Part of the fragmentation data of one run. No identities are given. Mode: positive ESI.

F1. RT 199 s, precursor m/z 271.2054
105.0680:46.9,
116.0558:45.1,
116.1062:41.6,
128.0624:42.5,
128.1165:8.9,
134.0637:38.9,
136.9364:41.6,
136.9807:41.6,
138.0567:29.2,
140.0751:40.7,
145.1434:4.4,
155.1744:20.3,
158.0962:38.9,
159.0235:36.3,
162.9070:44.2,
163.1103:31.0,
168.0788:31.0,
171.1062:16.8,
172.0708:45.1,
173.0801:34.5,
173.1167:35.4,
173.9452:51.3,
184.0927:30.1,
184.1143:21.2,
185.1203:100.0,
187.0071:22.1,
196.1050:37.2,
199.1464:36.3,
200.1278:16.8,
232.9259:21.2,
243.1197:31.9

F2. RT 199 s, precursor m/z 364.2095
87.1150:9.4,
93.8672:18.3,
96.1271:13.6,
102.0201:14.5,
103.9875:18.7,
105.0823:19.6,
111.8766:5.1,
118.9228:14.5,
131.0633:10.6,
131.0823:26.4,
148.0702:15.7,
159.0647:76.2,
160.0706:15.3,
165.1425:19.6,
174.0936:100.0,
175.0966:28.1,
176.9081:6.8,
178.9391:14.9,
186.0910:6.4,
207.0969:14.5,
222.1517:3.4,
222.9504:11.9,
227.0613:10.2,
229.0420:15.3,
254.1788:18.7,
256.0066:21.3,
260.9085:15.3,
272.8568:17.0,
282.9929:16.2,
290.8411:6.4,
290.9089:15.3,
296.1259:18.7,
361.2559:23.4

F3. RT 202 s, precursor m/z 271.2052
45.0726:25.4,
49.0671:36.1,
68.0004:30.8,
75.0873:26.6,
80.8775:26.6,
92.9514:27.2,
99.0961:26.0,
100.9972:34.9,
110.9478:21.9,
111.0925:24.3,
116.0770:33.7,
116.1077:27.8,
121.0416:24.3,
123.1153:20.7,
128.1085:30.2,
154.1246:32.5,
156.0728:21.9,
169.0863:29.6,
172.1566:29.0,
177.1329:26.0,
181.0897:22.5,
181.1445:21.9,
182.1089:25.4,
183.0999:21.3,
184.1140:50.9,
185.1231:100.0,
186.0961:21.9,
196.1087:45.6,
197.1177:26.0,
199.1372:53.3,
203.0918:21.9,
210.1311:34.3,
211.1575:21.3,
221.0875:23.1,
226.1618:35.5,
238.0871:21.9

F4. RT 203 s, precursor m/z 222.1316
103.0558:9.4,
109.9460:10.8,
124.1399:17.8,
127.0596:18.5,
130.0700:15.4,
141.9325:12.6,
145.8934:10.1,
157.1239:16.8,
165.0764:13.6,
172.0104:16.4,
172.0757:11.2,
177.0720:10.1,
178.0803:80.8,
179.0586:12.2,
179.0879:7.0,
180.0961:11.9,
189.0767:12.2,
189.0910:21.3,
190.0483:4.9,
190.0726:20.3,
193.0951:14.3,
202.0732:14.0,
202.2560:12.6,
202.8197:14.0,
203.0878:19.6,
204.0967:10.5,
205.1032:100.0,
205.1620:5.2,
206.1070:29.4,
207.1022:11.5,
214.8670:19.6

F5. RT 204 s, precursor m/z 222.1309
49.0281:9.7,
53.0528:9.2,
89.0369:6.7,
92.0041:7.6,
102.8781:7.7,
108.0282:7.0,
112.9231:7.2,
117.0010:7.2,
122.9542:7.0,
127.0090:8.2,
127.9316:6.6,
128.0576:9.6,
130.0683:10.2,
130.9227:7.2,
134.9244:7.3,
145.0638:14.0,
165.0704:8.5,
178.0779:70.2,
179.0797:10.2,
181.0992:7.0,
187.2329:11.0,
187.8789:6.9,
189.0682:43.8,
189.0900:8.6,
190.0788:65.6,
190.8999:8.3,
191.0810:7.5,
193.1025:8.2,
193.9701:9.9,
202.0748:37.5,
203.0859:48.6,
204.0490:6.9,
204.0930:48.3,
205.0991:100.0,
206.1040:20.5,
207.1160:8.5

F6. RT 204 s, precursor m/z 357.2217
95.0878:19.8,
99.0268:27.3,
99.0437:25.6,
106.9099:33.7,
115.0373:21.5,
116.1049:22.1,
118.9422:27.9,
123.0955:30.8,
123.1141:25.6,
135.0539:27.3,
142.0464:26.7,
143.0915:57.6,
144.0650:19.8,
145.0515:33.1,
155.9835:25.6,
156.1127:25.0,
159.0663:21.5,
169.0994:21.5,
172.0784:23.8,
176.0909:21.5,
178.0932:23.3,
195.0944:27.3,
202.1075:100.0,
203.1118:19.2,
205.1051:20.3,
216.1240:34.3,
216.9933:37.2,
217.1253:32.0,
223.0898:25.0,
224.0302:25.6,
228.1239:26.7,
242.1398:27.3,
249.9537:28.5,
269.1508:24.4,
271.0906:23.8,
324.2198:25.6

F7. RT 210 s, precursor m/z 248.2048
59.0283:11.3,
73.0644:10.2,
91.0548:8.0,
91.0717:8.2,
102.1265:12.2,
103.0559:8.4,
104.0595:8.0,
107.0481:81.6,
108.0489:8.2,
111.9333:9.1,
117.0711:17.5,
118.0730:10.5,
119.0334:8.0,
119.0861:23.6,
128.0631:17.5,
129.0634:9.5,
130.0610:8.5,
131.0518:28.5,
131.0822:8.9,
132.0590:50.5,
133.0629:11.6,
136.0759:8.2,
137.9840:9.3,
145.0648:8.2,
146.0637:10.0,
147.0802:100.0,
148.0848:9.6,
176.0513:9.5,
184.9685:8.2,
199.0815:8.0,
202.8765:9.3,
205.9211:10.9,
228.1510:9.3

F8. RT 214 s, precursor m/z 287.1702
98.9773:39.7,
104.0544:34.6,
105.0658:25.0,
109.0754:26.3,
118.9509:20.5,
123.0756:34.6,
127.0036:39.7,
127.1158:30.8,
131.0457:25.6,
134.9799:36.5,
138.0892:29.5,
141.0731:23.7,
142.0654:29.5,
143.0849:30.1,
145.0557:23.7,
147.0811:25.0,
152.9533:34.0,
159.1086:36.5,
159.9508:23.7,
167.0893:25.6,
169.0580:20.5,
169.1046:27.6,
170.0636:36.5,
170.0947:28.9,
173.0568:100.0,
175.0737:64.7,
182.0781:29.5,
185.1255:44.2,
187.0722:34.0,
195.0944:28.9,
198.0437:33.3,
199.0871:24.4,
199.1293:28.9,
202.9700:23.7,
212.1440:84.6,
218.0971:26.3

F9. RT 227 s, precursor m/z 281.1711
65.0945:20.3,
81.8904:22.6,
91.0559:20.7,
104.0464:20.7,
120.0520:12.9,
124.8397:23.5,
125.9473:15.7,
129.0689:14.3,
131.8697:25.8,
137.9655:13.4,
141.0544:16.6,
143.0829:13.8,
144.0437:23.0,
146.0515:23.5,
147.0620:15.2,
150.9858:16.6,
154.0657:15.2,
158.0937:21.7,
159.0612:19.8,
161.0807:15.7,
162.9706:19.4,
171.0672:18.0,
172.0764:45.6,
173.0803:100.0,
184.0685:18.4,
187.0943:15.7,
189.0924:23.5,
193.1314:32.3,
193.9454:18.4,
223.8786:28.6,
239.0468:15.7,
239.0745:18.9,
244.9230:17.1,
249.1115:22.6,
264.1388:43.3,
265.1446:23.5

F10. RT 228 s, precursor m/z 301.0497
71.0876:32.5,
97.9978:25.9,
122.0270:27.1,
124.1180:31.3,
142.0300:28.3,
149.0697:31.3,
153.0444:31.3,
173.0644:27.7,
173.9820:25.3,
181.0345:28.3,
184.0604:27.7,
184.1117:50.6,
186.1345:32.5,
191.1478:27.1,
196.1079:26.5,
198.1284:25.9,
199.1324:25.9,
209.0338:27.7,
210.0345:26.5,
212.0787:25.9,
222.9326:41.0,
224.1258:25.9,
224.9251:28.3,
237.0249:41.6,
238.0355:27.1,
255.0392:100.0,
257.1735:31.9,
257.9944:32.5,
260.8764:25.9,
265.0214:54.8,
266.0280:39.8,
270.0270:35.5,
274.0582:27.1,
283.0373:37.4,
284.0319:28.3,
299.2090:64.5

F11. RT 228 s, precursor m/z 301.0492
72.1046:28.1,
86.0703:24.0,
105.1454:24.5,
110.9961:25.5,
113.0330:26.0,
114.0354:49.5,
135.0354:26.6,
141.0454:31.8,
146.8084:24.5,
153.0511:32.8,
155.9784:24.5,
163.8990:28.1,
169.0879:29.7,
184.1151:41.7,
185.1219:33.9,
186.0120:29.7,
198.1292:24.0,
199.1179:24.0,
209.0355:41.7,
209.0436:23.4,
210.1248:24.5,
212.0841:25.5,
212.1421:24.0,
213.0359:26.0,
213.1371:32.8,
222.0267:25.5,
224.1433:25.0,
227.0471:29.2,
231.0490:28.6,
237.0283:100.0,
243.0045:27.1,
247.1266:25.0,
255.0397:45.3,
265.0189:67.2,
273.0518:31.8,
283.0248:47.4

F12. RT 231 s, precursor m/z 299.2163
102.0943:30.8,
131.0890:28.6,
134.0266:37.6,
137.8694:36.1,
139.1155:38.4,
168.0757:34.6,
170.0791:25.6,
181.9572:45.1,
184.1302:13.5,
184.8818:33.8,
185.1222:27.8,
185.9143:30.8,
190.9687:33.8,
198.1291:32.3,
199.1236:36.1,
201.0464:28.6,
212.1392:23.3,
212.9517:20.3,
213.1492:19.5,
216.9845:28.6,
227.1240:28.6,
237.0228:37.6,
249.8750:27.1,
254.1933:100.0,
255.1928:41.4,
265.0196:25.6

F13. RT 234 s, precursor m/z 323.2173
55.9337:34.4,
101.9456:30.5,
142.1220:100.0,
143.1349:25.2,
145.0678:26.5,
150.0894:23.8,
156.0407:29.2,
182.1051:33.1,
184.0899:26.5,
202.1006:21.9,
203.1120:29.2,
204.0804:25.2,
211.0942:21.2,
218.0267:27.8,
228.1210:7.3,
259.0855:29.2,
281.0341:5.3

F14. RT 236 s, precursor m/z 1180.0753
129.9839:26.8,
185.1174:34.6,
239.1019:34.6,
258.1156:36.2,
259.0572:100.0,
260.0473:21.3,
349.2628:32.3,
439.4587:49.6,
445.3950:27.6,
451.9336:19.7,
510.2736:28.3,
552.9514:25.2,
570.8837:21.3,
603.7421:22.8,
635.7872:23.6,
671.7835:24.4,
693.4408:22.0,
724.6221:21.3,
762.4074:32.3,
767.9570:22.8,
823.7994:26.8,
852.6793:25.2,
907.6453:19.7,
909.6901:26.8,
943.9422:34.6,
943.9953:65.3,
944.9698:18.9,
945.0371:22.8,
956.0147:35.4,
960.8701:34.6,
995.9056:28.3,
1064.8236:26.8,
1066.6428:33.9,
1111.8130:21.3,
1128.9407:26.8,
1141.9514:25.2

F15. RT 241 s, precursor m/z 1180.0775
60.0743:15.5,
99.9659:11.4,
104.0524:24.9,
169.9028:24.9,
175.0335:19.2,
220.0473:18.7,
220.0680:10.9,
225.1040:28.0,
246.9829:23.8,
247.0141:14.5,
257.0009:5.2,
259.0580:100.0,
259.1079:30.1,
259.1431:7.8,
260.0555:53.4,
272.9716:20.2,
395.9769:19.2,
703.8044:15.0,
736.8461:6.2,
809.8239:14.0,
904.2729:10.4,
918.0608:11.4,
920.3417:6.2,
922.5953:9.8,
938.0814:10.9,
944.0047:43.0,
944.9028:5.7,
944.9614:15.0,
945.3373:18.7,
945.9861:15.0,
1012.4301:9.3,
1074.9667:18.1,
1131.6846:13.0

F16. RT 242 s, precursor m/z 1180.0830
107.9695:17.9,
135.0008:8.8,
140.9361:4.4,
173.0642:10.5,
230.2118:18.6,
259.0584:100.0,
260.0576:38.5,
260.8022:7.8,
333.2521:7.1,
446.9885:18.2,
489.2429:8.1,
631.7941:16.9,
631.9843:15.5,
639.1946:14.9,
686.2117:14.2,
729.0815:9.5,
755.8438:15.9,
767.0861:11.8,
778.8002:6.1,
784.4090:4.4,
860.1992:7.8,
861.6650:13.5,
881.5488:8.8,
891.3203:9.1,
941.6143:10.8,
943.9871:17.9,
944.0833:7.1,
944.9984:12.2,
945.8392:8.1,
946.1943:4.4,
950.5399:8.4,
956.2183:11.8,
1036.2856:7.4,
1099.6295:6.4,
1105.0746:7.8,
1120.7708:4.1

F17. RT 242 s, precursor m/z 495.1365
55.0117:21.6,
136.9899:29.2,
168.9261:17.0,
175.1283:15.2,
233.0290:29.2,
234.1180:19.9,
246.8922:21.1,
256.1243:24.0,
259.0580:100.0,
259.1528:8.2,
260.0539:18.7,
261.8318:22.8,
267.9279:39.2,
267.9865:35.7,
281.8889:25.7,
314.9021:25.7,
318.8489:13.5,
335.8878:18.1,
347.1794:5.8,
397.1184:30.4,
405.2026:22.8,
417.1930:17.0,
420.1291:19.9,
436.0485:7.0,
436.7844:7.6,
437.1089:9.9,
493.2970:11.7

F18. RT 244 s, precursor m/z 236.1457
59.0665:10.0,
97.0228:18.1,
107.0839:17.3,
116.9106:21.3,
121.9917:18.9,
124.1134:16.1,
125.1154:18.1,
133.0629:14.1,
133.9368:17.7,
136.0519:47.0,
138.0540:30.1,
140.9502:14.9,
142.1211:100.0,
143.1272:18.1,
156.9818:13.7,
165.0758:13.7,
168.9649:24.9,
170.0506:14.9,
172.1150:14.9,
178.9096:15.3,
180.9171:16.1,
186.9389:15.3,
201.0578:4.8,
220.1004:12.0

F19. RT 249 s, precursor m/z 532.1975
111.0884:55.4,
122.8660:25.7,
138.9747:41.9,
148.0749:40.5,
157.1789:47.3,
160.9668:25.7,
162.1077:56.8,
173.0720:59.4,
174.0894:28.4,
177.0933:52.7,
192.1008:64.8,
201.0606:50.0,
219.1433:40.5,
231.1067:43.2,
231.1460:44.6,
234.1281:100.0,
235.1494:63.5,
250.8671:40.5,
256.0032:54.0,
258.0101:40.5,
269.0594:35.1,
277.1902:54.0,
278.1952:51.3,
309.8577:64.8,
313.8575:43.2,
323.9404:66.2,
357.9681:16.2,
359.1402:59.4,
378.1693:52.7,
382.0068:58.1,
383.9075:48.6,
411.1536:67.6,
447.0894:21.6,
489.1283:35.1,
492.1305:41.9,
529.7891:43.2

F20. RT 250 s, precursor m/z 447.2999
107.0829:91.8,
134.9592:59.2,
172.0838:30.6,
186.1208:69.4,
192.8824:65.3,
230.0249:79.6,
233.0777:100.0,
252.9553:79.6,
266.1943:71.4,
275.9888:42.9,
291.9893:93.9,
296.0744:53.0,
299.0751:83.7,
309.0946:65.3,
313.1740:57.1,
316.2209:51.0,
341.2309:65.3,
353.3628:77.5,
359.2535:59.2,
365.8589:57.1,
376.7774:77.5,
409.4042:32.6

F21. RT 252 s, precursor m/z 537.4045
97.0169:50.0,
131.0730:47.0,
137.0947:46.0,
146.1003:48.0,
154.0951:33.0,
183.1647:35.0,
192.1078:43.0,
217.1341:36.0,
219.1506:100.0,
234.0935:25.0,
234.1453:20.0,
235.9578:22.0,
246.9359:49.0,
264.9584:29.0,
277.1935:40.0,
278.1918:44.0,
282.2732:29.0,
314.8631:42.0,
323.3531:32.0,
333.9281:33.0,
338.8084:33.0,
338.8780:21.0,
340.0662:55.0,
350.8715:28.0,
361.9594:45.0,
374.8672:29.0,
397.8682:24.0,
398.2335:45.0,
423.8986:38.0,
442.4846:57.0,
444.6602:5.0,
450.1329:31.0,
492.8548:29.0,
509.9139:19.0,
514.2015:27.0,
535.3098:22.0

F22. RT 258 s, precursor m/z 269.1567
59.0651:31.3,
96.9837:32.7,
107.0500:32.7,
118.0713:24.0,
122.9941:24.7,
128.0646:32.0,
129.0726:81.3,
129.0943:37.3,
131.0506:37.3,
132.0777:30.7,
144.0604:23.3,
144.9744:25.3,
145.0679:28.7,
146.0965:30.7,
149.0612:26.0,
155.0430:31.3,
155.0653:24.0,
157.0610:54.7,
158.0987:27.3,
158.9803:29.3,
159.9811:28.0,
161.0607:24.7,
163.0696:30.0,
165.0734:31.3,
167.0843:37.3,
168.0814:32.7,
173.0600:76.0,
174.8204:32.7,
175.0748:100.0,
184.1170:30.0,
189.0868:24.0,
198.1337:28.7,
199.0649:24.7,
209.1038:28.7,
213.0885:24.0,
215.1096:40.7

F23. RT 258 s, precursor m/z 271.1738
64.0453:6.2,
64.0788:7.8,
91.0540:6.4,
103.0542:31.7,
105.0692:11.6,
107.0892:6.3,
116.0607:5.7,
117.0657:12.4,
119.0856:8.5,
127.0555:11.2,
128.0635:44.7,
129.0690:39.5,
130.0702:7.6,
131.0276:5.8,
131.0496:19.4,
131.8536:5.9,
137.0606:10.9,
139.9691:5.8,
145.0668:11.4,
147.0421:11.0,
149.0610:44.7,
155.0597:9.4,
155.0876:6.0,
157.0642:31.4,
158.9908:6.2,
160.0520:22.7,
161.0553:19.3,
165.0709:5.9,
166.0825:6.6,
175.0754:100.0,
176.0800:11.5,
177.0765:5.8,
182.0891:6.5,
187.0507:6.9,
212.1337:5.9,
269.1805:5.8

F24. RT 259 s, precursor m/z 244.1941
97.9924:24.3,
103.0479:17.5,
107.0912:22.3,
108.1194:27.2,
109.1036:43.7,
110.0964:20.9,
116.9688:16.0,
120.1544:16.0,
123.0431:22.3,
124.0445:22.3,
129.0666:30.1,
130.0158:20.4,
130.0748:18.9,
131.0480:24.8,
133.0631:24.3,
134.9824:22.3,
136.0366:25.2,
136.9993:17.0,
137.0622:24.8,
144.0939:17.0,
149.0634:27.7,
151.0322:19.4,
152.0465:16.5,
155.0529:23.3,
157.0636:40.3,
160.0543:16.5,
162.0698:20.9,
163.1455:18.0,
174.0817:18.0,
175.0759:100.0,
177.9022:21.4,
191.0872:23.8,
200.0852:28.1,
202.1035:19.4,
214.0979:17.0,
215.1037:20.4

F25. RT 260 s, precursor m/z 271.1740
74.8805:3.2,
91.9906:3.1,
95.0896:7.8,
103.0547:24.5,
107.0539:3.3,
109.0994:6.5,
111.0967:3.0,
115.0537:3.5,
119.0506:4.1,
123.0431:7.3,
127.0546:5.2,
128.0613:25.8,
129.0692:42.0,
130.0729:6.2,
131.0493:16.8,
137.0594:9.3,
143.0505:4.5,
145.0671:7.5,
147.0425:7.5,
149.0600:18.9,
150.0643:6.3,
155.0546:4.7,
155.0588:4.5,
157.0649:29.9,
158.0702:5.6,
160.0527:13.0,
161.0589:7.1,
162.9703:3.2,
173.0581:4.0,
174.0671:4.2,
175.0745:100.0,
176.0788:8.3,
177.0795:9.5,
189.0962:3.6

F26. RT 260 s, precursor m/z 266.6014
69.9758:19.3,
95.0720:18.2,
103.0537:20.4,
107.0457:18.9,
107.0910:19.6,
107.1240:19.3,
109.0673:41.1,
118.0659:20.0,
119.0760:27.4,
120.0785:34.1,
130.8884:19.3,
131.0627:18.5,
132.0805:31.5,
136.0756:42.2,
146.0742:19.6,
146.0962:69.2,
147.0616:18.5,
155.0897:23.3,
158.7998:20.0,
158.9761:100.0,
160.0703:30.0,
160.9733:63.7,
162.0923:35.9,
170.0919:20.0,
172.9602:21.1,
173.0875:27.4,
174.0930:36.7,
177.1020:35.5,
178.0983:21.1,
187.1183:18.9,
189.1396:45.9,
192.0991:35.9,
217.1348:21.1,
218.1351:28.1,
221.0283:20.0,
257.0065:25.6

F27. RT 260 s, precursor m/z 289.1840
90.0708:12.9,
103.0477:10.8,
105.0719:9.9,
107.1075:12.2,
109.1012:20.2,
116.0529:12.5,
119.0810:10.6,
123.0444:100.0,
124.0481:17.2,
128.0647:10.8,
131.0496:11.8,
132.0477:10.4,
135.0076:11.3,
135.1186:24.9,
136.1199:11.5,
145.0628:15.8,
146.0641:12.0,
147.9851:10.6,
153.0738:9.4,
155.0822:10.6,
157.0651:10.4,
157.1064:9.9,
160.0570:11.1,
161.0558:10.4,
169.0613:10.8,
173.0605:10.8,
174.0617:12.2,
175.0762:14.1,
182.0692:9.9,
182.0967:10.1,
201.0858:11.3,
203.1031:10.1,
213.1520:16.2,
224.1312:12.5,
227.1418:12.7,
267.0974:11.1

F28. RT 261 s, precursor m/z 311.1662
44.9711:12.3,
81.9172:10.9,
95.0858:12.3,
103.0588:40.3,
104.0543:12.0,
105.0658:13.2,
110.0357:11.2,
123.0408:17.1,
127.0574:13.2,
128.0614:24.4,
129.0700:67.5,
131.0499:37.0,
132.0546:11.2,
132.1621:16.5,
135.0909:12.3,
145.0676:16.0,
147.0424:11.2,
149.0602:30.0,
155.0650:12.3,
157.0635:38.9,
158.0684:22.4,
160.0576:19.6,
161.8694:13.2,
163.9881:10.9,
169.0786:10.9,
173.0640:12.3,
175.0757:100.0,
176.0735:24.1,
176.1013:18.2,
179.0719:14.6,
179.0932:13.2,
182.0753:12.9,
188.0807:14.0,
189.0783:12.3,
197.0926:14.8,
201.0943:12.3

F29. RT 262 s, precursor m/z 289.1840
63.0536:15.6,
78.9330:15.2,
91.0520:17.0,
107.0869:41.5,
117.8895:21.9,
119.0941:15.6,
122.9740:14.8,
123.0440:100.0,
123.1175:20.7,
124.0475:15.9,
124.8527:16.3,
129.0704:20.7,
132.0523:15.2,
132.0935:22.2,
135.1048:16.7,
145.0600:18.5,
149.0548:15.2,
150.0698:15.2,
154.0876:19.3,
157.0640:16.7,
163.0770:15.9,
169.0786:17.0,
171.0538:15.6,
172.8101:16.3,
173.0623:17.4,
175.0790:27.4,
183.0865:25.9,
188.0873:15.2,
190.0977:18.2,
198.0689:20.7,
228.1148:18.5,
229.0807:15.6,
229.1199:16.7,
242.1706:18.2,
246.2575:18.2,
269.1474:27.4

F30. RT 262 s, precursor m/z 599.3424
149.1326:29.9,
175.0748:46.9,
176.0728:34.7,
184.2301:27.9,
217.0518:30.6,
226.9769:27.2,
239.0894:34.0,
239.7299:27.2,
271.1658:27.2,
279.1152:27.9,
288.1754:40.1,
290.8914:25.9,
309.1461:100.0,
311.1589:89.1,
312.1682:27.9,
315.1490:30.6,
326.1524:38.1,
335.6649:35.4,
345.1239:42.8,
346.1325:27.2,
359.1135:43.5,
360.1175:33.3,
363.1315:29.9,
377.1121:33.3,
379.1295:28.6,
382.1427:29.2,
386.9941:34.7,
397.1100:28.6,
418.0344:29.9,
452.2315:51.7,
452.7422:30.6,
452.8477:26.5,
454.2294:36.1,
454.7386:32.0,
456.1785:26.5,
492.6999:35.4

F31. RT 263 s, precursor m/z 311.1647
54.0285:28.0,
66.9313:31.8,
94.0812:31.1,
103.0562:62.1,
109.0941:33.3,
123.0469:37.1,
128.0576:58.3,
128.1253:31.1,
128.9466:31.8,
129.0691:75.8,
130.0837:37.1,
131.0496:37.1,
133.0859:33.3,
139.0122:37.1,
149.0631:37.9,
150.0625:28.8,
155.0849:37.1,
156.9120:34.8,
160.0469:40.9,
161.0576:36.4,
170.0947:34.8,
172.9724:33.3,
175.0766:100.0,
175.1176:28.8,
176.0722:36.4,
176.0774:34.1,
185.1146:30.3,
193.9091:38.6,
210.0543:40.2,
210.1293:34.1,
212.1479:37.1,
253.1545:29.5,
254.0928:29.5,
284.2125:37.9,
296.2454:28.8,
309.1398:41.7

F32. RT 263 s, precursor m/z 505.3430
188.0999:73.5,
215.0217:75.5,
254.8929:100.0,
257.1348:75.5,
263.0213:91.8,
293.2112:91.8,
297.9194:63.3,
323.0847:57.2,
336.3546:63.3,
343.2335:83.7,
351.9944:55.1,
356.2567:59.2,
357.1588:65.3,
370.9546:73.5,
371.2345:71.4,
372.2322:71.4,
396.8445:49.0,
405.1783:97.9,
413.1576:28.6,
427.2324:79.6,
427.8250:65.3,
444.8077:71.4,
474.9140:67.4,
475.1222:71.4,
503.3464:93.9

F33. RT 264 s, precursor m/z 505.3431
160.0740:57.2,
183.1484:100.0,
185.1064:60.3,
213.0590:50.8,
248.8157:55.6,
266.8730:46.0,
273.1456:69.9,
278.8991:42.9,
281.0370:57.2,
295.1876:74.6,
299.6842:49.2,
304.8190:63.5,
331.2165:69.9,
338.7751:63.5,
339.2076:60.3,
352.3080:57.2,
355.0591:63.5,
355.2541:49.2,
357.3956:55.6,
369.3805:55.6,
370.2379:52.4,
374.2468:55.6,
380.8753:55.6,
385.1794:55.6,
416.1889:47.6,
425.4035:47.6,
429.2792:65.1,
429.3122:65.1,
431.1947:60.3,
432.6507:66.7,
433.2388:42.9,
473.7823:96.9,
496.8834:52.4,
498.7307:73.1,
502.3062:68.3

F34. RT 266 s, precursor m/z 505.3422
45.0538:90.3,
147.0929:98.4,
150.0599:93.5,
151.8867:66.1,
155.8068:100.0,
167.1662:91.9,
172.1095:93.5,
193.1253:66.1,
203.1087:79.0,
205.8894:59.7,
227.1597:62.9,
228.0515:83.9,
241.9877:100.0,
254.8862:67.8,
259.0753:58.0,
261.8699:67.8,
272.8725:79.0,
278.0719:83.9,
287.2164:67.8,
294.9447:74.2,
321.8084:79.0,
323.1487:96.8,
339.1817:74.2,
368.8870:61.3,
370.1878:79.0,
404.1888:100.0,
421.4592:61.3,
437.1913:75.8,
440.7900:67.8,
447.2955:61.3,
448.3309:66.1,
448.8199:59.7,
458.3827:61.3,
484.9328:71.0,
495.1853:74.2,
503.2922:74.2

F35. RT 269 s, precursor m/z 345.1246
76.1030:16.7,
102.0359:22.8,
116.1069:22.4,
125.1307:17.5,
142.8990:23.2,
159.0079:19.7,
165.9871:24.1,
177.0718:4.4,
186.1366:8.8,
199.0166:21.5,
208.0368:15.4,
209.0385:31.6,
210.0473:45.6,
210.1636:24.1,
210.8438:14.5,
210.8856:4.4,
211.0533:7.5,
211.7883:17.5,
212.0374:18.4,
213.8178:6.6,
215.1061:24.1,
215.1265:4.4,
227.0786:25.4,
231.7996:21.5,
245.0184:100.0,
245.0469:12.3,
246.0198:19.3,
247.0115:28.1,
248.0385:17.5,
249.8149:3.9,
259.1971:16.7,
265.0811:15.8,
287.1354:21.9,
309.1638:12.7,
311.1688:19.3,
343.1998:15.4

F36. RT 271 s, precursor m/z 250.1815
99.9319:58.2,
106.0575:33.7,
121.0241:100.0,
122.0927:43.9,
130.0677:54.1,
137.0969:59.2,
149.0815:31.6,
157.0715:78.6,
163.0871:52.1,
165.0117:40.8,
167.0325:31.6,
175.0016:40.8,
175.0306:40.8,
177.1329:39.8,
200.9701:33.7,
216.9472:45.9,
234.9425:53.1

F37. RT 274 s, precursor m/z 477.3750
162.9321:20.6,
182.0269:19.3,
196.9751:22.9,
219.0767:23.4,
235.1297:10.6,
250.1782:100.0,
250.2098:11.9,
250.7376:10.1,
251.1790:20.6,
253.7722:4.6,
280.9936:16.5,
282.0689:15.6,
285.9631:12.8,
300.8878:8.7,
321.2874:7.8,
322.1407:19.7,
324.0475:16.1,
325.1770:15.1,
329.9137:18.8,
332.8593:14.2,
351.1619:9.2,
351.8411:29.8,
354.2307:16.1,
362.8569:17.9,
421.2306:16.1,
423.8080:17.9,
453.2710:15.6,
475.3017:17.9

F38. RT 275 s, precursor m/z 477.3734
89.0048:8.6,
113.0350:5.0,
121.0349:13.0,
153.1106:13.0,
168.2203:9.7,
178.9678:10.5,
182.9328:15.2,
204.7771:7.8,
228.9028:6.4,
228.9299:7.2,
241.8391:12.2,
246.9573:12.2,
248.8281:10.8,
250.1774:100.0,
250.2870:3.3,
251.0243:5.5,
251.1189:11.1,
251.1774:20.5,
252.1861:11.6,
265.0714:11.1,
273.0270:11.6,
299.0193:8.9,
301.1362:11.6,
313.7969:9.1,
318.0988:8.0,
323.2345:7.5,
340.8037:6.9,
348.2772:10.5,
348.8420:8.3,
438.0697:7.5,
461.9562:7.8,
475.2907:10.8

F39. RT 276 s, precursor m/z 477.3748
78.1040:6.4,
89.8933:5.3,
105.0739:7.4,
110.9520:4.6,
145.0435:7.3,
166.9990:7.1,
201.0596:5.8,
201.1309:5.8,
213.7829:5.6,
224.9155:5.8,
233.2140:5.0,
247.2828:8.8,
250.1771:100.0,
250.2064:14.6,
250.8352:6.3,
250.9564:7.6,
251.1248:14.2,
251.1819:20.8,
252.1282:10.2,
252.1640:6.1,
252.1862:6.6,
267.9991:8.8,
272.1399:6.1,
277.1003:4.6,
285.0920:6.4,
291.8969:4.5,
309.0590:6.1,
317.0065:7.1,
320.9343:5.3,
350.0811:6.8,
352.8572:6.3,
354.0171:6.1,
404.1329:5.3,
417.2654:4.6,
420.8630:9.1,
421.2591:5.5

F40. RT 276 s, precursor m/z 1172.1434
99.1158:32.7,
130.1494:21.6,
176.2042:25.0,
179.9597:15.4,
180.1013:9.1,
250.1753:21.6,
251.1242:100.0,
252.0345:11.1,
252.1286:38.0,
253.8197:18.8,
262.1986:12.0,
268.0972:20.2,
348.1585:6.2,
384.3126:3.4,
443.9883:14.9,
495.9874:21.2,
552.7073:12.0,
559.9130:10.1,
574.7890:14.9,
585.0120:13.9,
621.0929:14.4,
630.1981:9.1,
636.2883:11.1,
682.0510:14.9,
734.8310:14.4,
748.8220:11.5,
849.7341:21.2,
881.1454:23.6,
888.7951:14.9,
943.9922:22.1,
944.0452:16.8,
945.0175:15.9,
952.4106:7.2,
970.7467:12.5,
1022.4080:5.3,
1060.8058:5.8

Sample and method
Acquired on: maXis
Run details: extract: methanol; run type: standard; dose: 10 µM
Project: NIH Pharmacologically Active Library
